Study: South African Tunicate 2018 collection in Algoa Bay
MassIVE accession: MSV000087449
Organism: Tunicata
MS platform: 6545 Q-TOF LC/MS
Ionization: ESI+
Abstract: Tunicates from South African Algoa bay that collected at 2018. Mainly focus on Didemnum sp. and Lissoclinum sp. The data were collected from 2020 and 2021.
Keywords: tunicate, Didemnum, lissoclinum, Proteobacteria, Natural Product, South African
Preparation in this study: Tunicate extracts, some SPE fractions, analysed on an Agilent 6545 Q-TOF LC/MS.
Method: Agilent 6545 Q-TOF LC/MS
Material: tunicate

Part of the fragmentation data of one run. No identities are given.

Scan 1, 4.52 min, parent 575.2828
    53.0006 | 78
    95.0584 | 50
    107.0125 | 44
    119.0065 | 55
    135.0800 | 44
    139.0289 | 24
    142.9383 | 54
    149.0177 | 18
    151.0336 | 5
    158.9853 | 84
    195.0614 | 29
    229.1194 | 57
    239.0818 | 100
    241.1055 | 16
    455.3299 | 73
    471.3358 | 13

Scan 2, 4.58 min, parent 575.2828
    71.0849 | 3
    124.0817 | 10
    177.1121 | 5
    319.2227 | 17
    328.2039 | 11
    456.3451 | 5
    485.2925 | 5
    495.1059 | 5
    495.3225 | 14
    498.4040 | 3
    516.7032 | 14
    517.7758 | 6
    535.2188 | 9
    560.8077 | 7
    575.2828 | 100

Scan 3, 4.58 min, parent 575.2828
    57.0691 | 15
    89.0576 | 13
    107.0075 | 4
    142.9374 | 19
    147.0518 | 38
    151.0342 | 17
    184.0693 | 36
    196.0320 | 22
    221.0735 | 15
    223.1539 | 32
    243.1162 | 42
    339.0012 | 2
    411.3038 | 15
    435.1666 | 9
    455.3341 | 89
    456.3374 | 11
    496.3269 | 26
    529.1523 | 6
    575.2850 | 100

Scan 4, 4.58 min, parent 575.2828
    103.0372 | 48
    104.1050 | 7
    127.0318 | 28
    128.0373 | 7
    142.9380 | 100
    151.0356 | 73
    151.0645 | 2
    168.0764 | 23
    191.1643 | 13
    194.0478 | 15
    212.9773 | 16
    227.1113 | 20
    235.1214 | 38
    237.0292 | 3
    237.1558 | 11
    262.8787 | 13
    335.6637 | 14
    350.7660 | 14
    383.2791 | 30
    455.3396 | 42
    472.3316 | 47
    517.2016 | 58

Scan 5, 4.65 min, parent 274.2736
    71.0840 | 53
    85.1009 | 67
    88.0470 | 98
    88.0971 | 2
    96.0859 | 13
    161.0953 | 71
    212.2389 | 17
    213.2038 | 34
    218.1051 | 50
    230.2451 | 33
    235.1480 | 7
    256.2657 | 75
    257.2635 | 17
    261.1066 | 26
    274.2766 | 100

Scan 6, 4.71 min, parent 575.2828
    74.0316 | 9
    80.0543 | 5
    87.0410 | 3
    102.0553 | 4
    104.0969 | 12
    177.1104 | 2
    184.0723 | 12
    201.1178 | 3
    206.0611 | 8
    219.1195 | 2
    247.0997 | 5
    408.8360 | 3
    490.8716 | 3
    498.3978 | 3
    506.4055 | 6
    515.3085 | 1
    519.1045 | 1
    526.3687 | 1
    539.8707 | 4
    575.2847 | 100

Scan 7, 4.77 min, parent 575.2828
    133.0851 | 40
    139.0308 | 13
    166.1037 | 3
    177.1104 | 14
    184.0684 | 9
    185.0725 | 10
    251.1475 | 7
    416.9773 | 10
    485.2893 | 6
    495.3296 | 3
    515.3593 | 5
    526.3130 | 10
    534.4338 | 12
    560.9045 | 5
    575.2835 | 100

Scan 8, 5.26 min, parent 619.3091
    86.0973 | 14
    103.0377 | 14
    141.1643 | 13
    184.0754 | 17
    203.9942 | 7
    243.1171 | 8
    319.2335 | 3
    319.9541 | 2
    378.3722 | 20
    445.1411 | 19
    499.3539 | 16
    515.2719 | 9
    535.3005 | 9
    539.3488 | 2
    553.9973 | 7
    619.3099 | 100

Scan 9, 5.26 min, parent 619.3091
    73.0642 | 81
    81.0684 | 47
    86.0937 | 13
    125.0004 | 20
    142.9374 | 100
    158.0706 | 22
    283.1187 | 26
    285.1297 | 3
    358.0456 | 12
    372.7929 | 22
    499.8156 | 11
    515.3494 | 26

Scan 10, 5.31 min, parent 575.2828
    69.0708 | 3
    87.0422 | 19
    124.9979 | 8
    133.0855 | 15
    142.9373 | 13
    180.0992 | 2
    181.0437 | 2
    220.8668 | 3
    221.0749 | 5
    239.1021 | 10
    242.0452 | 4
    291.3118 | 2
    319.2220 | 2
    322.2478 | 7
    349.0053 | 5
    407.1226 | 3
    445.1146 | 4
    447.3655 | 9
    452.3606 | 2
    455.3354 | 22
    457.3411 | 8
    489.3442 | 6
    495.3354 | 7
    575.2811 | 100

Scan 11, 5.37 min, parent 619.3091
    57.0688 | 16
    87.0442 | 4
    90.0626 | 4
    103.0405 | 12
    125.0004 | 8
    184.1004 | 9
    239.0863 | 5
    327.1382 | 10
    339.1496 | 7
    451.2896 | 4
    499.3583 | 22
    500.2223 | 1
    500.3577 | 7
    501.3625 | 2
    502.2607 | 1
    540.3636 | 3
    543.6630 | 4
    619.3063 | 100

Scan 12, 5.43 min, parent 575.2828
    69.0329 | 20
    89.0587 | 36
    104.1093 | 7
    104.9898 | 6
    107.0834 | 3
    115.0766 | 9
    131.0672 | 17
    142.9372 | 10
    170.0899 | 16
    184.0724 | 4
    215.0243 | 12
    234.9901 | 10
    239.0849 | 14
    265.0981 | 3
    287.1460 | 8
    364.2483 | 10
    367.1832 | 8
    407.0948 | 4
    412.2165 | 9
    429.6886 | 8
    442.2271 | 2
    443.3464 | 4
    455.1884 | 5
    455.3325 | 59
    456.3388 | 28
    496.3261 | 4
    497.3275 | 2
    534.3863 | 13
    534.4332 | 6
    575.2831 | 100

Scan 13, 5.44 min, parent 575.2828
    89.0597 | 49
    142.9381 | 100
    151.0314 | 16
    164.9775 | 26
    170.9626 | 5
    196.0639 | 34
    243.1228 | 34
    287.1397 | 8
    366.9526 | 20
    407.2768 | 18
    411.7688 | 10
    427.3084 | 10
    471.3358 | 5
    518.2223 | 20

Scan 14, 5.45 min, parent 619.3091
    71.0837 | 8
    133.0852 | 10
    184.0569 | 4
    255.0782 | 14
    330.3112 | 3
    331.0075 | 5
    499.3534 | 5
    585.3336 | 2
    619.3098 | 100

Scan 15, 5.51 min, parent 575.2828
    85.1011 | 6
    111.1186 | 7
    125.0872 | 6
    144.0780 | 12
    144.1111 | 1
    175.0962 | 4
    235.1161 | 8
    313.1280 | 5
    323.1652 | 5
    333.1668 | 5
    393.1995 | 4
    455.3449 | 2
    549.2769 | 5
    557.1063 | 4
    575.2817 | 100

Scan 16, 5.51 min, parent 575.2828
    52.9994 | 53
    57.0678 | 18
    58.0417 | 57
    58.0652 | 3
    62.9810 | 8
    73.0273 | 48
    124.9999 | 10
    142.9368 | 100
    151.0368 | 3
    185.0781 | 29
    188.0809 | 16
    195.0563 | 15
    305.1189 | 47
    383.2834 | 17
    384.9538 | 25

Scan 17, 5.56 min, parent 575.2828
    87.0426 | 11
    133.0838 | 11
    184.0719 | 9
    221.1367 | 10
    281.1065 | 3
    307.1437 | 3
    354.1192 | 6
    417.1754 | 2
    435.3698 | 9
    442.1237 | 1
    455.3340 | 4
    456.1082 | 2
    460.2840 | 4
    465.1622 | 2
    495.2355 | 7
    575.2817 | 100

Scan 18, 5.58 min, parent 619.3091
    57.0697 | 24
    73.0661 | 11
    124.0751 | 22
    127.0309 | 8
    133.0841 | 22
    168.0769 | 5
    184.0722 | 55
    266.1022 | 9
    341.1928 | 10
    356.1438 | 15
    397.1231 | 9
    438.7932 | 8
    499.3532 | 46
    499.8332 | 2
    516.3542 | 7
    517.3638 | 10
    540.3524 | 13
    619.3082 | 100

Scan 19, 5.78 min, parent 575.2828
    89.0596 | 13
    103.0375 | 6
    113.0577 | 7
    117.0924 | 26
    133.0846 | 10
    199.1285 | 6
    215.0904 | 13
    283.1227 | 3
    286.7155 | 4
    305.7538 | 1
    455.3376 | 4
    464.7726 | 1
    519.1156 | 5
    530.7203 | 3
    532.4202 | 4
    533.4214 | 4
    560.3781 | 5
    575.2827 | 100

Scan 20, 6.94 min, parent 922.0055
    86.0963 | 3
    102.0678 | 5
    104.1085 | 3
    166.0620 | 5
    184.0735 | 13
    229.9232 | 1
    297.9268 | 3
    321.9347 | 3
    454.9365 | 2
    466.3173 | 4
    565.9503 | 5
    608.4255 | 4
    664.6461 | 2
    676.4861 | 1
    677.9783 | 3
    705.4790 | 6
    729.4070 | 1
    730.4924 | 3
    732.4146 | 3
    740.5431 | 2
    741.5197 | 4
    741.6608 | 3
    789.9858 | 12
    790.9980 | 4
    809.5519 | 1
    827.4861 | 2
    838.5583 | 2
    862.6201 | 1
    863.4007 | 1
    863.5210 | 2
    863.5729 | 1
    865.3957 | 1
    904.5944 | 3
    904.6679 | 3
    905.6708 | 1
    922.0118 | 100

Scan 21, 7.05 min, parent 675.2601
    89.0592 | 40
    168.0769 | 10
    184.0742 | 40
    184.1033 | 10
    184.1337 | 3
    199.1216 | 21
    295.6935 | 9
    310.1891 | 6
    390.2017 | 9
    414.8736 | 8
    546.5269 | 4
    581.2412 | 27
    582.0090 | 2
    582.8857 | 4
    592.3745 | 8
    617.4345 | 21
    637.3077 | 100
    638.3036 | 9
    675.2603 | 75

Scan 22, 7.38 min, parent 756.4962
    86.0976 | 2
    184.0729 | 100
    185.0762 | 8
    756.4932 | 26

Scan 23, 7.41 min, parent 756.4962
    86.0957 | 3
    184.0725 | 100
    185.0742 | 3
    756.4944 | 31

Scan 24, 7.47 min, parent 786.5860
    73.0272 | 3
    101.0578 | 2
    104.1058 | 12
    132.0995 | 6
    140.0694 | 3
    151.1105 | 1
    178.1058 | 2
    184.0726 | 7
    590.4225 | 1
    659.3120 | 1
    686.4821 | 1
    691.9139 | 1
    709.4537 | 1
    727.4196 | 2
    729.3979 | 1
    729.4849 | 1
    730.8295 | 1
    731.4250 | 1
    742.5413 | 1
    754.4614 | 2
    754.4902 | 2
    756.5751 | 1
    768.5462 | 1
    769.5636 | 1
    769.6000 | 2
    770.4720 | 1
    771.5565 | 1
    772.5802 | 1
    786.5870 | 100

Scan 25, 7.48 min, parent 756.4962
    101.0580 | 2
    133.0830 | 2
    184.0728 | 100
    185.0759 | 13
    738.5314 | 3
    756.4949 | 24

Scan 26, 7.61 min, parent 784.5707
    184.0730 | 15
    185.0766 | 2
    333.2765 | 3
    423.2715 | 4
    607.4677 | 4
    637.4793 | 3
    725.4952 | 100
    726.4996 | 58
    727.5021 | 16
    728.5046 | 2

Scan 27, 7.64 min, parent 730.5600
    98.0968 | 12
    104.1090 | 28
    132.0994 | 3
    153.1246 | 11
    169.1919 | 9
    184.0741 | 86
    255.2944 | 3
    322.2708 | 6
    338.1763 | 2
    446.2708 | 8
    460.2754 | 8
    511.3952 | 5
    531.3131 | 6
    568.4493 | 5
    581.4030 | 6
    589.3093 | 6
    603.4681 | 2
    616.9960 | 3
    631.3726 | 5
    634.6033 | 2
    671.4184 | 5
    671.4811 | 12
    675.4036 | 4
    687.5576 | 2
    698.4672 | 5
    699.4358 | 6
    712.6025 | 3
    714.4867 | 2
    714.5428 | 12
    715.5255 | 6
    730.5603 | 100

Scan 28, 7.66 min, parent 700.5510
    81.0698 | 15
    85.0270 | 38
    107.0109 | 19
    133.0981 | 18
    163.0730 | 7
    177.1105 | 19
    178.1156 | 19
    184.0725 | 65
    203.1252 | 16
    223.1411 | 6
    223.1713 | 10
    255.1776 | 7
    289.1450 | 12
    296.2639 | 18
    351.1816 | 6
    415.2266 | 5
    444.3112 | 81
    445.3121 | 57
    445.6892 | 5
    500.6577 | 6
    503.3129 | 14
    565.0812 | 7
    582.4396 | 10
    586.7047 | 11
    591.9269 | 16
    599.4628 | 37
    641.3620 | 7
    641.4677 | 10
    643.4974 | 8
    645.4569 | 20
    655.3858 | 9
    659.2878 | 34
    683.5291 | 10
    685.3097 | 6
    685.4937 | 24
    700.5546 | 100

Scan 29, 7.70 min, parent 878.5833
    86.0972 | 5
    125.0936 | 4
    146.9802 | 3
    184.0718 | 54
    185.0748 | 5
    221.1100 | 5
    307.1306 | 4
    443.2451 | 4
    459.8226 | 2
    510.4162 | 3
    524.3696 | 3
    621.6404 | 4
    668.2773 | 3
    695.5219 | 26
    696.4245 | 3
    696.5161 | 5
    763.5840 | 3
    778.5073 | 2
    787.5704 | 3
    819.3202 | 3
    819.5143 | 12
    820.4721 | 5
    820.5201 | 19
    821.4979 | 4
    821.5328 | 6
    822.5369 | 3
    823.5149 | 3
    824.5803 | 4
    844.5367 | 3
    848.5803 | 2
    850.5855 | 3
    860.5466 | 7
    862.5737 | 7
    863.4088 | 4
    864.5620 | 4
    878.5814 | 100

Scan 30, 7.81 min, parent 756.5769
    104.1061 | 5
    132.1006 | 3
    184.0512 | 5
    184.0729 | 83
    446.2617 | 2
    613.3462 | 2
    695.4170 | 3
    697.3685 | 2
    700.5109 | 3
    701.4969 | 4
    714.3770 | 3
    729.4017 | 3
    739.5399 | 2
    740.5403 | 4
    756.5761 | 100

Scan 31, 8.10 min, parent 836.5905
    68.0563 | 3
    104.1080 | 3
    184.0730 | 100
    185.0765 | 3
    233.1030 | 4
    399.2235 | 2
    483.3652 | 2
    777.4539 | 3
    777.5266 | 91
    778.4693 | 3
    778.5313 | 56
    779.4833 | 4
    779.5346 | 16
    780.5271 | 2
    804.5696 | 2
    818.5690 | 10
    819.5731 | 3
    820.5693 | 6
    821.5873 | 6
    822.5729 | 3
    836.5967 | 35

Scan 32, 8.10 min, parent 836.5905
    57.0334 | 2
    86.0967 | 8
    104.1071 | 4
    168.0785 | 3
    184.0734 | 100
    185.0760 | 9
    655.4869 | 3
    705.5071 | 3
    777.5275 | 22
    778.5311 | 16
    779.5306 | 6

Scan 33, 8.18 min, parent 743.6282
    83.0837 | 2
    86.0949 | 2
    89.0434 | 2
    104.1078 | 5
    115.1515 | 2
    116.0716 | 3
    139.0740 | 3
    168.0771 | 6
    184.0725 | 26
    185.0783 | 5
    291.1989 | 6
    380.3135 | 6
    381.3216 | 1
    398.3210 | 4
    439.3739 | 2
    504.3890 | 1
    643.4768 | 1
    685.4969 | 2
    689.3919 | 2
    713.5491 | 5
    714.5034 | 5
    726.5574 | 2
    727.4396 | 2
    743.6262 | 100

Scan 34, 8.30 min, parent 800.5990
    86.0980 | 6
    104.1067 | 6
    184.0727 | 100
    185.0759 | 9
    186.0782 | 2
    700.4836 | 2
    741.5233 | 4
    742.5295 | 4
    743.4604 | 5
    744.4586 | 4
    745.4697 | 2
    782.5687 | 4
    784.5841 | 3
    800.5989 | 78

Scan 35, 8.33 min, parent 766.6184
    59.0502 | 2
    104.1068 | 8
    132.0998 | 4
    150.0999 | 1
    177.1110 | 2
    178.1065 | 4
    184.0739 | 42
    185.0754 | 5
    227.1257 | 2
    450.2142 | 2
    463.2054 | 1
    481.3627 | 1
    589.3760 | 2
    601.4133 | 2
    665.5114 | 1
    708.4067 | 1
    709.4151 | 2
    709.4981 | 1
    710.5065 | 3
    711.4699 | 1
    722.4553 | 1
    748.8405 | 1
    750.5449 | 9
    751.5435 | 4
    766.6183 | 100

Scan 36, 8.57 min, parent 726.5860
    71.0728 | 5
    105.1084 | 6
    132.1021 | 4
    148.1158 | 2
    178.1072 | 5
    184.0732 | 35
    185.0765 | 3
    383.2448 | 3
    472.3593 | 4
    485.2906 | 3
    565.5139 | 2
    589.5531 | 2
    603.4268 | 2
    669.5082 | 4
    682.5003 | 2
    685.4180 | 1
    709.5447 | 2
    711.5823 | 1
    726.5877 | 100

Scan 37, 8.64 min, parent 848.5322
    86.0965 | 16
    104.1052 | 3
    124.9996 | 2
    168.0768 | 1
    184.0727 | 73
    359.2188 | 2
    487.2210 | 2
    665.4521 | 16
    665.5063 | 6
    666.4563 | 7
    789.4434 | 20
    789.5127 | 3
    790.4471 | 14
    791.4659 | 7
    793.4676 | 2
    813.5803 | 3
    814.5868 | 3
    830.5698 | 8
    831.5681 | 12
    832.5765 | 6
    833.5906 | 2
    834.5523 | 1
    848.5222 | 100

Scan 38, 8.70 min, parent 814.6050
    104.1062 | 4
    117.0909 | 3
    166.0605 | 3
    168.0806 | 5
    184.0727 | 100
    185.0765 | 4
    241.1900 | 4
    753.5209 | 2
    755.5383 | 16
    756.4615 | 2
    756.5419 | 10
    757.4781 | 3
    757.5523 | 4
    759.4528 | 4
    764.5575 | 5
    765.5563 | 5
    766.5681 | 4
    782.5563 | 4
    796.5830 | 16
    797.5855 | 9
    798.5849 | 8
    807.5328 | 2
    814.6118 | 33

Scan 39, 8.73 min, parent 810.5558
    86.0960 | 5
    98.9839 | 2
    104.1052 | 3
    125.0000 | 4
    184.0733 | 100
    185.0747 | 8
    186.0777 | 4
    751.4501 | 2
    753.5311 | 4
    792.5516 | 9
    792.5851 | 5
    793.5626 | 4
    794.5662 | 18
    795.5710 | 5
    796.5849 | 3
    810.5522 | 19

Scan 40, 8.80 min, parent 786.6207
    85.0999 | 1
    97.0635 | 1
    104.1067 | 6
    166.0650 | 2
    168.0758 | 2
    178.1060 | 2
    184.0728 | 62
    185.0739 | 4
    538.3383 | 1
    727.4284 | 1
    727.5398 | 3
    731.5320 | 1
    769.5695 | 2
    770.5622 | 1
    786.6232 | 100
